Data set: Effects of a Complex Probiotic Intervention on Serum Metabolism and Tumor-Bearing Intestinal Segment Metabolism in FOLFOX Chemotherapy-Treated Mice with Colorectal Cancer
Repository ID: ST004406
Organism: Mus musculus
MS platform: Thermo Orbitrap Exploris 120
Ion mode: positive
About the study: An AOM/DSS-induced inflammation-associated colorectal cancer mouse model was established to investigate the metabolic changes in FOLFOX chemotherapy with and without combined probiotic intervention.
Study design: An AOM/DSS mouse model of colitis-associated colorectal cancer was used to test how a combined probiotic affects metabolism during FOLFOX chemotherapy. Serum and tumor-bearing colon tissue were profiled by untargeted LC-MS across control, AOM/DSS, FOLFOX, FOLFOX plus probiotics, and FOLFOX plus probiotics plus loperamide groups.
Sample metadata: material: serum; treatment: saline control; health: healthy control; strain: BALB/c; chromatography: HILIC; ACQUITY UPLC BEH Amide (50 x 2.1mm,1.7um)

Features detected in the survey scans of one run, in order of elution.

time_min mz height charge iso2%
1.15 96.922 2.6e5 - -
1.15 150.076 2.5e5 - -
1.15 98.071 1.8e5 - -
1.15 410.327 1.7e5 - -
1.15 89.035 1.5e5 - -
1.16 343.263 2.1e6 1 -
1.16 396.311 5.4e5 1 -
1.16 737.104 2.7e5 - -
1.16 325.253 2.6e5 - -
1.16 290.002 2.6e5 - -
1.16 357.279 2.2e5 - -
1.16 210.134 2.0e5 - -
1.16 262.103 1.6e5 - -
1.16 205.075 1.4e5 - -
1.16 454.294 1.3e5 - -
1.16 282.279 1.2e5 - -
1.16 307.974 1.0e5 - -
1.17 733.997 1.4e6 - -
1.17 732.000 1.3e6 - -
1.17 735.994 1.1e6 - -
1.17 730.003 6.5e5 - -
1.17 741.099 6.2e5 - -
1.17 739.102 5.7e5 - -
1.17 718.022 5.5e5 - -
1.17 358.980 5.3e5 - -
1.17 743.096 5.0e5 - -
1.17 716.025 4.9e5 - -
1.17 720.019 4.7e5 - -
1.17 343.006 4.3e5 - -
1.17 360.977 4.2e5 - -
1.17 722.016 2.4e5 - -
1.17 362.974 2.2e5 - -
1.17 91.966 2.1e5 - -
1.17 197.973 1.9e5 - -
1.17 368.079 1.8e5 - -
1.17 181.999 1.8e5 - -
1.17 728.005 1.8e5 - -
1.17 199.970 1.7e5 - -
1.17 292.000 1.7e5 - -
1.17 288.005 1.7e5 - -
1.17 156.984 1.6e5 - -
1.17 305.976 1.4e5 - -
1.17 364.085 1.3e5 - -
1.17 556.441 1.1e5 - -
1.17 259.092 1.1e5 - -
1.17 420.223 1.1e5 - -
1.17 115.957 1.0e5 - -
1.19 737.991 7.4e5 - -
1.19 739.988 3.3e5 - -
1.19 745.093 3.1e5 - -
1.19 366.082 2.8e5 - -
1.19 356.983 2.7e5 - -
1.19 183.996 1.9e5 - -
1.19 196.067 1.8e5 - -
1.19 561.527 1.4e5 - -
1.19 207.071 1.2e5 - -
1.19 571.462 1.0e5 - -
1.20 79.452 1.4e6 - -
1.20 977.086 2.8e5 - -
1.20 97.028 1.9e5 - -
1.20 882.545 1.7e5 - -
1.20 722.534 1.7e5 - -
1.20 562.525 1.7e5 - -
1.20 563.524 1.6e5 - -
1.20 885.540 1.4e5 - -
1.20 452.395 1.4e5 - -
1.21 79.008 1.6e6 - -
1.21 289.041 1.4e6 - -
1.21 823.068 1.0e6 - -
1.21 556.054 8.2e5 1 -
1.21 232.043 7.2e5 - -
1.21 611.053 2.6e5 - -
1.21 364.552 2.3e5 - -
1.21 471.557 1.9e5 - -
1.21 601.070 1.8e5 - -
1.21 883.540 1.8e5 - -
1.21 880.065 1.6e5 - -
1.21 1030.088 1.5e5 - -
1.21 600.469 1.3e5 - -
1.22 499.057 2.5e6 1 78
1.22 391.054 2.2e6 - -
1.22 393.051 2.1e6 - -
1.22 497.060 2.0e6 - -
1.22 79.230 2.0e6 - -
1.22 442.060 1.7e6 - -
1.22 344.041 1.4e6 - -
1.22 605.063 1.2e6 - -
1.22 114.061 8.1e5 - -
1.22 495.063 7.4e5 - -
1.22 656.070 6.7e5 - -
1.22 1111.590 5.4e5 - -
1.22 234.040 4.4e5 - -
1.22 337.051 3.9e5 - -
1.22 345.003 3.7e5 - -
1.22 229.082 3.2e5 - -
1.22 114.059 3.1e5 - -
1.22 714.982 2.3e5 - -
1.22 291.038 2.3e5 - -
1.22 1114.085 2.1e5 - -
1.22 654.073 2.1e5 - -
1.22 564.522 1.8e5 - -
1.22 548.066 1.8e5 - -
1.22 286.044 1.7e5 - -
1.22 1069.750 1.6e5 - -
1.22 716.558 1.6e5 - -
1.22 747.091 1.5e5 - -
1.22 178.040 1.4e5 - -
1.22 180.038 1.4e5 - -
1.22 980.578 1.4e5 - -
1.22 394.048 1.2e5 - -
1.23 553.059 2.6e6 - -
1.23 181.038 2.6e6 - -
1.23 874.074 2.5e6 1 52
1.23 247.092 2.2e6 1 -
1.23 873.075 2.2e6 - -
1.23 115.050 1.8e6 - -
1.23 819.074 1.6e6 - -
1.23 79.452 1.6e6 - -
1.23 550.063 1.3e6 - -
1.23 450.048 1.2e6 - -
1.23 658.067 1.2e6 1 99
1.23 395.048 1.2e6 - -
1.23 607.060 1.1e6 1 66
1.23 662.061 9.3e5 - -
1.23 389.056 9.3e5 - -
1.23 79.674 9.0e5 - -
1.23 78.786 8.7e5 - -
1.23 606.062 8.5e5 - -
1.23 980.081 8.4e5 1 78
1.23 339.047 7.8e5 - -
1.23 1113.588 7.3e5 1 -
1.23 603.065 6.4e5 1 -
1.23 1112.589 6.4e5 - -
1.23 419.552 6.0e5 - -
1.23 979.082 5.7e5 - -
1.23 610.184 5.0e5 - -
1.23 1186.103 4.8e5 - -
1.23 873.575 4.0e5 - -
1.23 874.575 4.0e5 1 60
1.23 397.045 3.9e5 - -
1.23 1110.592 3.9e5 - -
1.23 1034.081 3.6e5 - -
1.23 452.045 3.5e5 - -
1.23 79.896 3.5e5 - -
1.23 549.065 3.4e5 - -
1.23 872.576 3.3e5 - -
1.23 211.071 3.1e5 - -
1.23 473.553 2.9e5 - -
1.23 312.547 2.8e5 - -
1.23 553.560 2.6e5 - -
1.23 1118.579 2.5e5 - -
1.23 310.550 2.3e5 - -
1.23 981.577 2.2e5 1 -
1.23 871.577 2.2e5 - -
1.23 554.558 2.2e5 - -
1.23 612.183 2.1e5 - -
1.23 346.038 2.0e5 - -
1.23 105.090 2.0e5 - -
1.23 927.077 2.0e5 - -
1.23 78.564 1.9e5 - -
1.23 194.070 1.9e5 - -
1.23 714.998 1.9e5 - -
1.23 868.083 1.8e5 - -
1.23 976.085 1.8e5 - -
1.23 980.745 1.8e5 - -
1.23 132.677 1.8e5 - -
1.23 132.899 1.7e5 - -
1.23 758.222 1.7e5 - -
1.23 343.041 1.7e5 - -
1.23 997.084 1.7e5 - -
1.23 1038.076 1.6e5 1 -
1.23 71.037 1.5e5 - -
1.23 870.579 1.3e5 - -
1.23 269.074 1.2e5 - -
1.23 132.233 1.1e5 - -
1.23 284.047 1.1e5 - -
1.23 80.118 9.4e4 - -
1.24 721.055 2.6e6 1 -
1.24 872.077 1.9e6 - -
1.24 1188.100 1.7e6 - -
1.24 821.071 1.6e6 1 -
1.24 871.078 1.2e6 - -
1.24 817.077 1.1e6 - -
1.24 503.051 8.7e5 - -
1.24 268.104 7.8e5 - -
1.24 230.046 6.4e5 - -
1.24 341.044 5.4e5 - -
1.24 869.081 3.6e5 - -
1.24 1031.086 3.4e5 1 -
1.24 183.035 3.2e5 - -
1.24 420.551 3.2e5 - -
1.24 998.412 2.5e5 - -
1.24 443.058 2.2e5 - -
1.24 666.056 2.0e5 - -
1.24 551.562 2.0e5 - -
1.24 723.532 1.9e5 - -
1.24 710.571 1.8e5 - -
1.24 347.000 1.8e5 - -
1.24 132.455 1.7e5 - -
1.24 506.324 1.6e5 - -
1.24 884.540 1.5e5 - -
1.24 363.554 1.5e5 - -
1.24 438.379 1.4e5 - -
1.24 1069.084 1.4e5 - -
1.24 925.079 1.4e5 - -
1.24 1194.586 1.3e5 1 -
1.25 115.063 1.4e6 - -
1.25 447.052 6.1e5 - -
1.25 815.079 5.8e5 - -
1.25 1035.080 5.1e5 1 59
1.25 664.058 4.6e5 - -
1.25 1116.584 4.2e5 - -
1.25 311.548 2.9e5 - -
1.25 341.009 2.6e5 - -
1.25 1109.593 2.3e5 - -
1.25 827.061 2.2e5 - -
1.25 141.067 2.1e5 - -
1.25 778.594 1.5e5 - -
1.26 554.057 2.2e6 1 -
1.26 551.062 1.6e6 - -
1.26 86.096 9.1e5 - -
1.26 870.080 7.9e5 - -
1.26 1033.083 5.2e5 - -
1.26 136.048 5.1e5 - -
1.26 712.569 3.2e5 - -
1.26 505.048 2.9e5 - -
1.26 552.560 2.7e5 - -
1.26 88.064 2.5e5 - -
1.26 715.130 2.3e5 - -
1.26 558.051 2.2e5 - -
1.26 1115.082 2.0e5 1 -
1.26 686.202 1.8e5 - -
1.26 366.549 1.6e5 - -
1.26 152.022 1.5e5 - -
1.26 470.558 1.5e5 - -
1.26 907.411 1.3e5 - -
1.26 1071.081 1.3e5 - -
1.27 181.053 5.2e5 - -
1.27 418.554 4.8e5 - -
1.27 978.084 4.7e5 - -
1.27 708.074 3.8e5 - -
1.27 984.075 3.4e5 1 33
1.27 365.550 2.5e5 - -
1.27 715.147 2.3e5 - -
1.27 711.570 2.2e5 - -
1.27 472.556 2.2e5 - -
1.27 536.166 1.7e5 - -
1.27 474.552 1.5e5 - -
1.27 313.546 1.5e5 - -
1.27 911.407 1.1e5 - -
1.29 1193.093 8.8e5 - -
1.29 445.055 7.6e5 - -
1.29 1115.584 5.9e5 - -
1.29 825.065 5.3e5 - -
1.29 910.075 1.5e5 - -
1.29 1029.090 1.3e5 - -
1.30 259.093 1.8e5 - -
1.30 392.051 1.8e5 - -
1.30 979.414 1.7e5 - -
1.30 819.737 1.7e5 3 -
1.30 1086.087 1.6e5 - -
1.30 1087.417 1.4e5 - -
1.30 1088.749 1.4e5 - -
1.31 112.050 7.0e5 - -
1.31 1189.099 2.4e5 - -
1.31 713.003 1.7e5 - -
1.31 498.058 1.2e5 - -
1.32 258.108 4.9e5 - -
1.32 417.555 3.5e5 - -
1.32 1119.577 1.9e5 - -
1.32 456.405 1.7e5 - -
1.32 926.077 1.4e5 - -
1.33 454.389 2.7e5 - -
1.33 908.745 2.1e5 - -
1.33 999.080 2.1e5 - -
1.34 263.103 6.5e5 - -
1.34 813.624 1.7e5 - -
1.34 999.745 1.6e5 - -
1.34 1070.414 1.1e5 - -
1.36 143.081 1.5e5 - -
1.36 929.074 1.1e5 - -
1.36 304.108 1.0e5 - -
1.36 477.310 8.5e4 - -
1.37 452.373 2.0e5 - -
1.37 482.324 2.0e5 - -
1.37 173.086 1.7e5 - -
1.37 790.622 1.1e5 - -
1.37 763.599 8.8e4 - -
1.39 732.067 1.2e5 - -
1.39 364.220 1.1e5 - -
1.39 97.040 9.9e4 - -
1.40 448.342 1.7e6 1 -
1.40 158.117 2.9e5 - -
1.40 142.086 1.0e5 - -
1.40 165.066 9.3e4 - -
1.40 204.086 9.0e4 - -
1.40 144.102 8.7e4 - -
1.41 450.358 1.7e5 - -
1.41 997.747 1.6e5 - -
1.41 240.071 1.1e5 - -
1.41 174.074 8.3e4 - -
1.42 170.970 1.0e5 - -
1.42 186.944 1.0e5 - -
1.43 226.082 8.9e5 1 -
1.43 1113.087 1.5e5 - -
1.43 111.092 1.0e5 - -
1.44 775.575 1.0e6 1 28
1.44 996.416 1.2e5 - -
1.44 195.123 8.0e4 - -
1.45 428.374 2.1e6 1 -
1.45 87.044 2.6e5 - -
1.45 186.066 9.9e4 - -
1.45 908.078 7.8e4 - -
1.46 831.638 5.6e5 1 -
1.46 212.113 1.2e5 - -
1.46 89.290 1.0e5 - -
1.46 366.549 9.6e4 - -
1.46 524.371 9.0e4 - -
1.47 803.607 2.6e6 1 -
1.47 90.186 7.4e5 - -
1.47 89.514 2.8e5 - -
1.47 807.563 1.9e5 - -
1.47 1029.091 1.1e5 - -
1.47 613.182 8.1e4 - -
1.48 811.592 3.1e5 - -
1.48 801.589 1.9e5 - -
1.48 290.129 1.8e5 - -
1.48 446.326 1.8e5 - -
1.48 830.623 1.7e5 - -
1.48 89.626 1.4e5 - -
1.48 827.602 1.3e5 - -
1.48 730.070 9.5e4 - -
1.48 1194.592 8.4e4 - -
1.48 331.205 7.6e4 - -
1.50 90.410 1.8e6 - -
1.50 273.102 1.6e5 - -
1.50 759.223 9.0e4 - -
1.50 179.064 8.9e4 - -
1.51 159.051 2.9e6 1 -
1.51 116.045 9.5e5 - -
1.51 176.078 2.9e5 - -
1.51 414.358 2.2e5 - -
1.51 181.033 1.5e5 - -
1.51 88.050 1.3e5 - -
1.51 838.682 1.2e5 - -
1.51 819.738 1.2e5 - -
1.51 218.989 1.1e5 - -
1.51 672.526 7.7e4 - -
1.52 90.521 1.1e6 - -
1.52 594.377 9.2e4 - -
1.52 600.468 8.6e4 - -
1.52 1116.083 8.6e4 - -
1.52 228.196 8.1e4 - -
1.53 89.849 3.3e5 - -
1.53 839.700 2.8e5 1 -
1.53 203.015 2.8e5 - -
1.53 295.227 1.2e5 - -
1.53 802.594 1.1e5 - -
1.53 819.637 1.0e5 - -
1.53 412.342 9.3e4 - -
1.53 1068.421 9.1e4 - -
1.53 304.108 8.7e4 - -
1.53 204.086 8.6e4 - -
1.53 687.201 8.4e4 - -
1.54 166.072 1.5e6 - -
1.54 89.738 6.6e5 - -
1.54 829.620 2.9e5 - -
1.54 277.216 2.0e5 - -
1.54 841.714 1.5e5 - -
1.54 820.405 1.4e5 - -
1.54 792.610 1.3e5 - -
1.54 88.021 1.1e5 - -
1.55 833.652 1.1e6 1 -
1.55 827.702 7.2e5 1 -
1.55 780.610 2.7e5 - -
1.56 835.666 1.6e6 1 19
1.56 79.008 7.4e5 - -
1.56 852.643 1.5e5 - -
1.56 392.051 1.3e5 - -
1.56 144.102 9.7e4 - -
1.56 1029.090 8.5e4 - -
1.57 782.624 6.4e5 - -
1.57 271.092 6.3e5 - -
1.57 825.685 4.6e5 1 -
1.57 422.327 4.1e5 1 -
1.57 821.653 2.7e5 1 -
1.57 791.606 2.5e5 - -
1.57 803.694 2.2e5 - -
1.57 996.417 1.2e5 - -
1.57 452.394 9.9e4 - -
1.57 98.071 9.7e4 - -
1.58 398.327 2.3e6 1 -
1.58 90.186 1.9e6 - -
1.58 90.521 1.6e6 - -
1.58 90.297 1.0e6 - -
1.58 793.622 6.6e5 1 -
1.58 90.633 4.0e5 - -
1.58 90.066 3.1e5 - -
1.58 88.964 2.2e5 - -
1.58 985.072 1.3e5 - -
